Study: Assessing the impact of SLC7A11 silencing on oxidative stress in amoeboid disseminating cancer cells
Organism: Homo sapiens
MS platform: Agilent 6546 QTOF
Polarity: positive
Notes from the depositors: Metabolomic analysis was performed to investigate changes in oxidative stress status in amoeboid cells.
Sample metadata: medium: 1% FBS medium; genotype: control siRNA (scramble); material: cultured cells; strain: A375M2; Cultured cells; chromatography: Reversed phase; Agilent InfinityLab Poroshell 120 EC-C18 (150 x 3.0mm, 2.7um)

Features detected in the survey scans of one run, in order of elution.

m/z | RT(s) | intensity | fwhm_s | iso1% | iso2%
585.369 | 8 | 9.6e3 | 8 | - | -
569.414 | 8 | 7.0e3 | 6 | - | -
363.296 | 10 | 7.8e3 | 6 | - | -
928.671 | 10 | 7.4e3 | 6 | - | -
413.282 | 11 | 8.3e3 | 4 | - | -
261.129 | 12 | 1.4e4 | 11 | - | -
217.104 | 12 | 1.2e4 | 11 | - | -
589.458 | 12 | 8.2e3 | 4 | - | -
613.336 | 12 | 7.3e3 | 7 | - | -
657.362 | 12 | 7.2e3 | 4 | - | -
482.402 | 12 | 6.7e3 | 3 | - | -
287.084 | 12 | 5.8e3 | 11 | - | -
560.467 | 13 | 1.8e4 | 3 | 41 | -
350.891 | 13 | 1.5e4 | 4 | - | -
723.139 | 13 | 1.2e4 | 7 | - | -
418.877 | 13 | 1.0e4 | 3 | - | -
104.106 | 13 | 9.0e3 | 5 | - | -
334.912 | 13 | 8.3e3 | 4 | - | -
282.903 | 14 | 2.4e4 | 6 | - | -
412.860 | 14 | 1.1e4 | 5 | - | -
493.014 | 14 | 1.0e4 | 5 | - | -
480.847 | 14 | 8.4e3 | 5 | - | -
266.926 | 14 | 7.5e3 | 8 | - | -
396.883 | 14 | 7.4e3 | 4 | - | -
474.831 | 15 | 1.5e4 | 4 | - | -
328.896 | 15 | 1.5e4 | 5 | - | -
458.854 | 15 | 1.2e4 | 3 | - | -
218.909 | 15 | 1.1e4 | 4 | - | -
182.962 | 15 | 9.8e3 | 4 | - | -
170.927 | 15 | 9.0e3 | 7 | - | -
355.366 | 15 | 8.6e3 | 4 | - | -
574.458 | 15 | 8.2e3 | 5 | - | -
215.920 | 15 | 7.3e3 | 6 | - | -
232.889 | 15 | 7.0e3 | 5 | - | -
300.335 | 15 | 6.6e3 | 12 | - | -
111.009 | 15 | 6.1e3 | 8 | - | -
143.996 | 16 | 2.5e4 | 7 | - | -
128.018 | 16 | 2.1e4 | 7 | - | -
162.973 | 16 | 1.3e4 | 5 | - | -
100.956 | 16 | 1.0e4 | 9 | - | -
125.985 | 16 | 7.0e3 | 10 | - | -
311.311 | 17 | 1.0e4 | 20 | - | -
126.967 | 17 | 7.0e3 | 11 | - | -
274.272 | 17 | 5.8e3 | 4 | - | -
136.930 | 18 | 1.9e4 | 10 | - | -
186.006 | 18 | 1.6e4 | 11 | - | -
174.877 | 18 | 9.8e3 | 16 | - | -
140.001 | 19 | 1.7e4 | 11 | - | -
143.153 | 22 | 1.3e4 | 9 | - | -
103.955 | 22 | 1.2e4 | 13 | - | -
160.180 | 23 | 2.6e4 | 10 | 13 | -
120.936 | 23 | 2.1e4 | 5 | - | -
168.911 | 24 | 5.6e3 | 11 | - | -
126.936 | 25 | 1.6e4 | 16 | - | -
302.891 | 25 | 1.5e4 | 18 | - | -
282.892 | 25 | 9.7e3 | 16 | - | -
320.851 | 25 | 7.1e3 | 11 | - | -
117.931 | 26 | 1.6e4 | 13 | - | -
233.890 | 26 | 6.6e3 | 13 | - | -
118.946 | 27 | 8.2e3 | 18 | - | -
252.864 | 27 | 8.0e3 | 16 | - | -
450.809 | 28 | 1.1e4 | 10 | - | -
226.896 | 28 | 9.8e3 | 13 | - | -
218.888 | 28 | 8.0e3 | 12 | - | -
288.841 | 28 | 6.0e3 | 4 | - | -
258.881 | 28 | 5.9e3 | 12 | - | -
236.908 | 29 | 5.8e3 | 14 | - | -
436.820 | 30 | 7.5e3 | 11 | - | -
304.885 | 30 | 6.5e3 | 16 | - | -
109.942 | 30 | 6.2e3 | 15 | - | -
634.765 | 30 | 5.2e3 | 12 | - | -
214.927 | 31 | 2.1e4 | 15 | - | -
434.843 | 31 | 1.3e4 | 11 | - | -
510.826 | 31 | 6.2e3 | 15 | - | -
242.916 | 31 | 5.5e3 | 13 | - | -
314.878 | 32 | 1.2e4 | 11 | - | -
255.943 | 32 | 7.9e3 | 17 | - | -
626.770 | 32 | 7.2e3 | 12 | - | -
628.747 | 32 | 6.3e3 | 15 | - | -
413.845 | 32 | 5.9e3 | 10 | - | -
456.825 | 32 | 5.6e3 | 11 | - | -
420.855 | 33 | 1.4e4 | 16 | - | -
246.944 | 33 | 5.2e3 | 26 | - | -
612.782 | 34 | 1.1e4 | 15 | - | -
306.888 | 34 | 7.4e3 | 17 | 31 | -
804.712 | 34 | 5.8e3 | 12 | - | -
207.923 | 35 | 1.3e4 | 18 | - | -
228.923 | 35 | 1.2e4 | 138 | - | -
788.744 | 35 | 9.7e3 | 21 | - | -
118.086 | 35 | 7.9e3 | 22 | - | -
964.707 | 35 | 7.8e3 | 57 | - | -
396.828 | 36 | 9.9e3 | 35 | - | -
340.870 | 36 | 7.8e3 | 22 | - | -
786.764 | 36 | 6.1e3 | 11 | - | -
295.904 | 36 | 6.0e3 | 16 | - | -
341.285 | 36 | 5.8e3 | 15 | - | -
596.816 | 37 | 8.9e3 | 73 | - | -
402.858 | 37 | 8.6e3 | 16 | - | -
772.778 | 37 | 7.1e3 | 55 | - | -
574.835 | 38 | 2.4e4 | 49 | - | -
